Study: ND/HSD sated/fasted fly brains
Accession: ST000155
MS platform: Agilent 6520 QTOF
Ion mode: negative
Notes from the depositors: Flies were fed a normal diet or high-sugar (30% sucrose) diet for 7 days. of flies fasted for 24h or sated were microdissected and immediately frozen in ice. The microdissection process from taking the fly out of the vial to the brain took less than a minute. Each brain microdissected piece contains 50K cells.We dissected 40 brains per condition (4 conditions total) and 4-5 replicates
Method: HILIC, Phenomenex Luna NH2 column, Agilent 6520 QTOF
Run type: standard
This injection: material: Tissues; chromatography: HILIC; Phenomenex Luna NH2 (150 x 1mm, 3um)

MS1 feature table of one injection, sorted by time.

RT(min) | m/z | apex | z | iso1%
2.02 | 196.932 | 6.5e2 | - | -
2.03 | 255.092 | 8.4e2 | - | -
2.03 | 239.066 | 6.6e2 | - | -
2.03 | 695.310 | 5.6e2 | - | -
2.03 | 362.288 | 5.5e2 | - | -
2.05 | 595.541 | 1.2e3 | - | -
2.05 | 621.319 | 1.1e3 | - | -
2.05 | 122.967 | 9.0e2 | - | -
2.05 | 223.133 | 6.5e2 | - | -
2.05 | 209.069 | 5.9e2 | - | -
2.08 | 624.574 | 1.2e3 | - | -
2.08 | 246.938 | 7.5e2 | - | -
2.08 | 208.071 | 5.8e2 | - | -
2.08 | 536.521 | 5.8e2 | - | -
2.08 | 602.524 | 5.7e2 | - | -
2.10 | 352.318 | 8.0e2 | - | -
2.10 | 596.545 | 6.8e2 | - | -
2.10 | 158.127 | 5.7e2 | - | -
2.12 | 188.938 | 1.2e3 | - | -
2.12 | 98.952 | 1.2e3 | - | -
2.12 | 372.303 | 1.2e3 | - | -
2.12 | 137.935 | 5.8e2 | - | -
2.13 | 150.987 | 1.3e3 | - | -
2.13 | 211.048 | 1.1e3 | - | -
2.13 | 397.351 | 1.0e3 | - | -
2.13 | 348.323 | 9.1e2 | - | -
2.13 | 602.531 | 6.4e2 | - | -
2.15 | 572.501 | 1.0e3 | - | -
2.15 | 651.607 | 8.7e2 | - | -
2.15 | 116.995 | 7.6e2 | - | -
2.15 | 586.343 | 7.3e2 | - | -
2.17 | 311.079 | 7.6e2 | - | -
2.18 | 1041.049 | 1.2e3 | - | -
2.18 | 281.122 | 9.3e2 | - | -
2.18 | 398.333 | 8.8e2 | - | -
2.18 | 219.172 | 8.6e2 | - | -
2.20 | 368.323 | 1.1e3 | - | -
2.20 | 310.310 | 7.0e2 | - | -
2.20 | 362.293 | 6.0e2 | - | -
2.22 | 564.553 | 1.2e3 | 1 | 23
2.22 | 168.964 | 9.5e2 | - | -
2.22 | 223.080 | 8.1e2 | - | -
2.22 | 629.561 | 5.5e2 | - | -
2.23 | 223.027 | 8.8e2 | - | -
2.23 | 310.306 | 8.5e2 | - | -
2.23 | 251.114 | 5.5e2 | - | -
2.25 | 591.583 | 1.3e3 | - | -
2.25 | 357.336 | 1.1e3 | - | -
2.25 | 225.065 | 7.1e2 | - | -
2.25 | 281.127 | 6.5e2 | - | -
2.25 | 388.814 | 6.5e2 | - | -
2.25 | 223.128 | 6.0e2 | - | -
2.27 | 348.328 | 8.6e2 | - | -
2.27 | 188.936 | 7.2e2 | - | -
2.27 | 651.599 | 6.9e2 | - | -
2.28 | 168.966 | 1.1e3 | - | -
2.28 | 311.200 | 1.1e3 | - | -
2.28 | 364.358 | 1.1e3 | - | -
2.28 | 255.092 | 8.8e2 | - | -
2.28 | 233.047 | 7.6e2 | - | -
2.30 | 208.934 | 1.2e3 | - | -
2.30 | 398.324 | 5.5e2 | - | -
2.30 | 219.174 | 5.5e2 | - | -
2.32 | 269.033 | 9.9e2 | - | -
2.32 | 241.216 | 5.7e2 | - | -
2.33 | 352.321 | 8.3e2 | - | -
2.33 | 388.819 | 6.1e2 | - | -
2.37 | 364.354 | 8.4e2 | - | -
2.38 | 242.178 | 1.3e3 | - | -
2.38 | 227.198 | 7.4e2 | - | -
2.38 | 176.979 | 6.9e2 | - | -
2.38 | 386.817 | 6.7e2 | - | -
2.40 | 158.124 | 5.2e2 | - | -
2.40 | 281.126 | 5.2e2 | - | -
2.42 | 256.233 | 6.3e2 | - | -
2.43 | 352.318 | 7.2e2 | - | -
2.45 | 187.973 | 1.0e3 | - | -
2.45 | 368.328 | 8.4e2 | - | -
2.45 | 458.253 | 5.7e2 | - | -
2.45 | 216.918 | 5.2e2 | - | -
2.47 | 135.048 | 1.3e3 | - | -
2.47 | 177.040 | 1.0e3 | - | -
2.47 | 452.811 | 9.6e2 | - | -
2.47 | 134.973 | 9.6e2 | - | -
2.47 | 332.882 | 8.6e2 | - | -
2.47 | 490.794 | 6.9e2 | - | -
2.47 | 196.930 | 5.6e2 | - | -
2.47 | 436.821 | 5.4e2 | - | -
2.47 | 112.988 | 5.3e2 | - | -
2.48 | 374.846 | 1.2e3 | - | -
2.48 | 115.076 | 1.2e3 | - | -
2.48 | 392.846 | 1.1e3 | 1 | 32
2.48 | 211.049 | 9.8e2 | - | -
2.48 | 376.842 | 8.1e2 | - | -
2.48 | 198.953 | 7.9e2 | - | -
2.48 | 706.993 | 5.9e2 | - | -
2.48 | 709.944 | 5.7e2 | - | -
2.48 | 226.987 | 5.2e2 | - | -
2.50 | 261.061 | 1.3e3 | - | -
2.50 | 247.050 | 1.2e3 | - | -
2.50 | 253.023 | 1.2e3 | - | -
2.50 | 335.900 | 1.1e3 | - | -
2.50 | 269.035 | 1.0e3 | - | -
2.50 | 414.831 | 1.0e3 | - | -
2.50 | 214.911 | 9.5e2 | - | -
2.50 | 581.958 | 8.3e2 | - | -
2.50 | 130.090 | 7.6e2 | - | -
2.50 | 474.805 | 6.2e2 | - | -
2.50 | 200.987 | 6.2e2 | - | -
2.50 | 794.005 | 5.4e2 | - | -
2.52 | 149.096 | 1.0e3 | - | -
2.52 | 412.825 | 1.0e3 | - | -
2.52 | 254.957 | 8.8e2 | - | -
2.52 | 208.936 | 8.7e2 | - | -
2.52 | 306.906 | 7.6e2 | - | -
2.52 | 896.011 | 6.7e2 | - | -
2.52 | 390.818 | 6.4e2 | - | -
2.52 | 605.997 | 6.3e2 | - | -
2.52 | 454.814 | 6.3e2 | - | -
2.52 | 195.031 | 6.2e2 | - | -
2.52 | 165.034 | 6.1e2 | - | -
2.52 | 390.961 | 6.0e2 | - | -
2.52 | 404.979 | 5.8e2 | - | -
2.52 | 396.842 | 5.4e2 | - | -
2.53 | 1031.976 | 1.1e3 | - | -
2.53 | 138.018 | 7.6e2 | - | -
2.53 | 512.784 | 7.0e2 | - | -
2.53 | 281.249 | 6.0e2 | - | -
2.55 | 827.989 | 8.4e2 | - | -
2.55 | 1016.986 | 7.9e2 | - | -
2.55 | 345.011 | 6.3e2 | - | -
2.57 | 998.014 | 7.9e2 | - | -
2.57 | 1010.028 | 6.5e2 | - | -
2.58 | 312.985 | 9.3e2 | - | -
2.58 | 195.036 | 8.6e2 | - | -
2.58 | 291.102 | 7.0e2 | - | -
2.58 | 318.887 | 6.5e2 | - | -
2.60 | 969.000 | 1.3e3 | - | -
2.60 | 236.178 | 1.3e3 | - | -
2.60 | 271.158 | 1.0e3 | - | -
2.60 | 199.170 | 8.2e2 | - | -
2.60 | 397.110 | 7.2e2 | - | -
2.60 | 855.975 | 7.0e2 | - | -
2.60 | 158.125 | 6.0e2 | - | -
2.60 | 461.313 | 5.5e2 | - | -
2.62 | 1042.040 | 8.6e2 | - | -
2.62 | 302.268 | 7.0e2 | - | -
2.62 | 866.007 | 6.8e2 | - | -
2.63 | 129.091 | 9.3e2 | - | -
2.63 | 969.010 | 5.6e2 | - | -
2.65 | 256.234 | 7.3e2 | - | -
2.68 | 138.941 | 9.9e2 | - | -
2.70 | 435.085 | 7.2e2 | - | -
2.72 | 94.981 | 6.9e2 | - | -
2.73 | 305.079 | 6.0e2 | - | -
2.78 | 337.899 | 7.5e2 | - | -
2.78 | 209.067 | 6.6e2 | - | -
2.82 | 214.913 | 5.6e2 | - | -
2.83 | 726.542 | 7.7e2 | - | -
2.85 | 214.906 | 6.8e2 | - | -
2.85 | 958.983 | 6.3e2 | - | -
2.85 | 168.960 | 5.7e2 | - | -
2.87 | 742.539 | 1.2e3 | 1 | 55
2.87 | 209.934 | 6.4e2 | - | -
2.88 | 288.909 | 9.8e2 | - | -
2.88 | 740.524 | 7.0e2 | - | -
2.88 | 959.619 | 6.5e2 | 1 | 85
2.90 | 199.167 | 8.2e2 | - | -
2.90 | 265.150 | 5.3e2 | - | -
2.92 | 135.971 | 7.3e2 | - | -
2.92 | 212.912 | 5.8e2 | - | -
2.92 | 257.926 | 5.2e2 | - | -
2.97 | 305.081 | 1.2e3 | - | -
2.97 | 706.996 | 6.3e2 | - | -
2.98 | 156.950 | 1.3e3 | - | -
2.98 | 234.922 | 1.0e3 | - | -
3.00 | 741.450 | 6.9e2 | - | -
3.00 | 1034.988 | 5.5e2 | - | -
3.02 | 186.973 | 9.3e2 | - | -
3.03 | 212.076 | 7.0e2 | - | -
3.05 | 199.171 | 6.9e2 | - | -
3.05 | 212.911 | 6.0e2 | - | -
3.07 | 703.517 | 1.0e3 | - | -
3.07 | 396.862 | 7.2e2 | - | -
3.12 | 675.488 | 7.2e2 | - | -
3.12 | 214.913 | 5.4e2 | - | -
3.15 | 254.958 | 7.4e2 | - | -
3.15 | 272.880 | 5.5e2 | - | -
3.17 | 177.040 | 9.4e2 | - | -
3.18 | 338.895 | 6.8e2 | - | -
3.18 | 265.148 | 6.4e2 | - | -
3.23 | 417.242 | 7.4e2 | - | -
3.25 | 152.931 | 7.0e2 | - | -
3.32 | 249.026 | 1.3e3 | - | -
3.32 | 137.936 | 5.6e2 | - | -
3.37 | 312.904 | 9.5e2 | - | -
3.38 | 235.180 | 8.3e2 | - | -
3.38 | 212.074 | 7.6e2 | - | -
3.38 | 352.853 | 7.6e2 | - | -
3.40 | 233.046 | 9.8e2 | - | -
3.40 | 212.917 | 7.0e2 | - | -
3.40 | 174.056 | 6.4e2 | - | -
3.42 | 807.992 | 5.7e2 | - | -
3.45 | 337.898 | 8.2e2 | - | -
3.45 | 256.236 | 7.6e2 | - | -
3.47 | 417.073 | 8.6e2 | - | -
3.47 | 261.060 | 6.8e2 | - | -
3.47 | 168.962 | 5.6e2 | - | -
3.47 | 209.933 | 5.5e2 | - | -
3.48 | 435.083 | 8.7e2 | - | -
3.48 | 1042.042 | 7.9e2 | - | -
3.48 | 358.877 | 7.7e2 | - | -
3.55 | 270.883 | 1.3e3 | - | -
3.55 | 134.972 | 8.1e2 | - | -
3.55 | 330.911 | 6.0e2 | - | -
3.58 | 254.907 | 8.3e2 | - | -
3.60 | 120.036 | 7.9e2 | - | -
3.60 | 352.858 | 7.5e2 | - | -
3.60 | 137.936 | 5.6e2 | - | -
3.62 | 233.046 | 9.6e2 | - | -
3.63 | 174.059 | 5.8e2 | - | -
3.63 | 253.020 | 5.3e2 | - | -
3.67 | 186.976 | 1.2e3 | - | -
3.67 | 177.037 | 8.4e2 | - | -
3.67 | 257.923 | 7.5e2 | - | -
3.68 | 212.914 | 6.5e2 | - | -
3.70 | 227.198 | 5.9e2 | - | -
3.72 | 134.971 | 8.8e2 | - | -
3.73 | 212.071 | 6.9e2 | - | -
3.75 | 435.085 | 5.3e2 | - | -
3.77 | 152.936 | 6.2e2 | - | -
3.78 | 176.930 | 1.0e3 | - | -
3.78 | 254.955 | 7.3e2 | - | -
3.80 | 473.282 | 6.0e2 | - | -
3.82 | 235.181 | 8.5e2 | - | -
3.83 | 669.278 | 8.6e2 | - | -
3.83 | 335.226 | 7.0e2 | - | -
3.83 | 150.935 | 6.8e2 | - | -
3.85 | 285.046 | 1.2e3 | - | -
3.85 | 1034.987 | 6.8e2 | - | -
3.85 | 706.993 | 6.5e2 | - | -
3.85 | 204.910 | 5.5e2 | - | -
3.88 | 465.305 | 7.2e2 | - | -
3.90 | 416.190 | 7.7e2 | - | -
3.90 | 287.910 | 5.9e2 | - | -
3.92 | 439.270 | 1.3e3 | - | -
3.92 | 186.973 | 9.0e2 | - | -
3.92 | 134.972 | 8.7e2 | - | -
3.92 | 138.942 | 7.0e2 | - | -
3.92 | 465.299 | 6.9e2 | - | -
3.92 | 174.053 | 5.7e2 | - | -
3.92 | 451.453 | 5.7e2 | - | -
3.93 | 1031.979 | 1.2e3 | - | -
3.93 | 958.980 | 1.1e3 | - | -
3.93 | 605.996 | 7.3e2 | - | -
3.93 | 807.993 | 7.3e2 | - | -
3.93 | 855.975 | 6.8e2 | - | -
3.93 | 527.324 | 5.3e2 | - | -
3.95 | 469.282 | 8.5e2 | - | -
3.95 | 388.815 | 6.5e2 | - | -
3.97 | 212.914 | 5.2e2 | - | -
3.98 | 233.044 | 1.1e3 | - | -
4.00 | 137.935 | 6.2e2 | - | -
4.02 | 425.255 | 1.1e3 | 1 | 30
4.02 | 377.238 | 1.0e3 | - | -
4.02 | 256.238 | 5.6e2 | - | -
4.02 | 198.952 | 5.2e2 | - | -
4.03 | 234.923 | 7.5e2 | - | -
4.03 | 513.304 | 6.1e2 | - | -
4.05 | 367.219 | 9.2e2 | - | -
4.05 | 186.972 | 8.9e2 | - | -
4.07 | 120.038 | 9.4e2 | - | -
4.08 | 250.145 | 8.1e2 | - | -
4.08 | 411.242 | 7.9e2 | - | -
4.08 | 330.912 | 7.0e2 | - | -
4.08 | 464.268 | 6.6e2 | - | -
4.10 | 467.147 | 5.9e2 | - | -
4.12 | 138.940 | 8.9e2 | - | -
4.12 | 312.908 | 8.2e2 | - | -
4.12 | 984.006 | 7.5e2 | - | -
4.12 | 135.972 | 7.2e2 | - | -
4.12 | 1042.033 | 5.8e2 | - | -
4.12 | 335.903 | 5.5e2 | - | -
4.12 | 186.977 | 5.4e2 | - | -
4.12 | 435.090 | 5.3e2 | - | -
4.13 | 294.184 | 9.3e2 | - | -
4.17 | 353.200 | 1.2e3 | - | -
4.17 | 257.926 | 6.9e2 | - | -
4.17 | 441.249 | 6.0e2 | - | -
4.18 | 353.204 | 1.1e3 | - | -
4.18 | 254.905 | 8.5e2 | - | -
4.18 | 122.967 | 6.0e2 | - | -
4.20 | 309.174 | 1.2e3 | - | -
4.20 | 234.925 | 8.4e2 | - | -
4.20 | 150.936 | 6.6e2 | - | -
4.20 | 441.257 | 5.7e2 | - | -
4.22 | 253.081 | 1.3e3 | - | -
4.23 | 330.918 | 5.7e2 | - | -
4.23 | 381.377 | 5.5e2 | - | -
4.25 | 363.221 | 1.0e3 | 1 | 40
4.25 | 177.042 | 8.9e2 | - | -
4.25 | 395.390 | 6.0e2 | - | -
4.25 | 499.145 | 5.7e2 | - | -
4.27 | 208.072 | 1.3e3 | - | -
4.27 | 253.018 | 7.8e2 | - | -
4.27 | 150.939 | 5.7e2 | - | -
4.28 | 654.304 | 1.0e3 | - | -
4.28 | 381.372 | 7.8e2 | - | -
4.28 | 254.956 | 6.8e2 | - | -
4.28 | 312.907 | 6.5e2 | - | -
4.28 | 396.859 | 5.6e2 | - | -
4.30 | 279.162 | 1.2e3 | - | -
4.30 | 214.908 | 5.4e2 | - | -
4.32 | 439.111 | 6.5e2 | - | -
4.32 | 330.977 | 5.5e2 | - | -
4.33 | 272.880 | 6.0e2 | - | -
4.35 | 227.201 | 9.4e2 | - | -
4.35 | 283.067 | 6.8e2 | - | -
4.35 | 335.899 | 6.6e2 | - | -
4.35 | 267.147 | 6.2e2 | - | -
4.35 | 333.128 | 5.3e2 | - | -
4.38 | 266.150 | 1.0e3 | - | -
4.38 | 214.913 | 5.8e2 | - | -
4.38 | 706.999 | 5.5e2 | - | -
4.38 | 577.129 | 5.5e2 | - | -
4.42 | 330.910 | 6.5e2 | - | -
4.42 | 241.218 | 5.2e2 | - | -
4.43 | 171.138 | 1.2e3 | - | -
4.43 | 335.188 | 9.8e2 | - | -
4.43 | 310.902 | 7.5e2 | - | -
4.43 | 183.012 | 6.1e2 | - | -
4.48 | 152.933 | 8.5e2 | - | -
4.48 | 358.875 | 7.2e2 | - | -
4.48 | 432.277 | 6.3e2 | - | -
4.48 | 353.342 | 5.9e2 | - | -
4.50 | 254.904 | 8.1e2 | - | -
4.50 | 138.941 | 7.7e2 | - | -
4.50 | 212.075 | 6.6e2 | - | -
4.50 | 352.855 | 6.5e2 | - | -
4.50 | 337.900 | 6.2e2 | - | -
4.52 | 234.925 | 7.2e2 | - | -
4.52 | 272.884 | 6.3e2 | - | -
4.53 | 339.325 | 1.2e3 | - | -
4.55 | 257.922 | 6.9e2 | - | -
4.57 | 177.039 | 8.2e2 | - | -
4.58 | 205.158 | 7.7e2 | - | -
4.62 | 1015.976 | 1.2e3 | - | -
4.62 | 1031.981 | 1.1e3 | - | -
4.62 | 794.007 | 9.8e2 | - | -
4.62 | 727.989 | 5.7e2 | - | -
4.62 | 212.914 | 5.5e2 | - | -
4.63 | 235.181 | 9.0e2 | - | -
4.63 | 312.902 | 7.3e2 | - | -
4.65 | 337.896 | 8.1e2 | - | -
4.65 | 199.170 | 6.8e2 | - | -
4.65 | 338.895 | 5.3e2 | - | -
4.67 | 174.952 | 1.3e3 | - | -
4.67 | 287.910 | 5.4e2 | - | -
4.68 | 396.854 | 6.8e2 | - | -
4.68 | 312.904 | 6.3e2 | - | -
4.70 | 330.916 | 6.0e2 | - | -
4.72 | 249.026 | 1.1e3 | - | -
4.72 | 234.922 | 8.7e2 | - | -
4.72 | 307.161 | 8.5e2 | - | -
4.72 | 1031.972 | 5.8e2 | - | -
4.72 | 254.957 | 5.4e2 | - | -
4.73 | 337.310 | 6.3e2 | - | -
4.75 | 171.137 | 1.3e3 | - | -
4.75 | 285.046 | 9.5e2 | - | -
4.75 | 209.068 | 8.1e2 | - | -
4.75 | 152.934 | 5.6e2 | - | -
4.75 | 338.892 | 5.3e2 | - | -
4.77 | 233.049 | 1.1e3 | - | -
4.77 | 471.119 | 5.7e2 | - | -
4.80 | 337.315 | 7.1e2 | - | -
4.80 | 241.221 | 5.4e2 | - | -
4.82 | 310.901 | 6.0e2 | - | -
4.83 | 335.904 | 5.5e2 | - | -
4.88 | 292.887 | 1.2e3 | - | -
4.90 | 247.047 | 1.3e3 | - | -
4.90 | 234.922 | 7.5e2 | - | -
4.93 | 254.958 | 6.1e2 | - | -
4.93 | 358.879 | 5.5e2 | - | -
4.93 | 352.854 | 5.3e2 | - | -
4.97 | 152.937 | 5.9e2 | - | -
4.97 | 150.934 | 5.5e2 | - | -
5.00 | 193.054 | 9.6e2 | - | -
5.02 | 212.075 | 6.6e2 | - | -
5.05 | 297.280 | 7.2e2 | - | -
5.05 | 196.904 | 5.8e2 | - | -
5.07 | 568.153 | 1.0e3 | - | -
5.07 | 235.178 | 8.6e2 | - | -
5.07 | 135.970 | 5.8e2 | - | -
5.12 | 312.906 | 8.5e2 | - | -
5.15 | 365.265 | 6.0e2 | - | -
5.17 | 254.906 | 7.8e2 | - | -
5.17 | 214.910 | 6.5e2 | - | -
5.17 | 205.161 | 5.6e2 | - | -
5.18 | 138.942 | 5.8e2 | - | -
5.20 | 249.029 | 9.4e2 | - | -
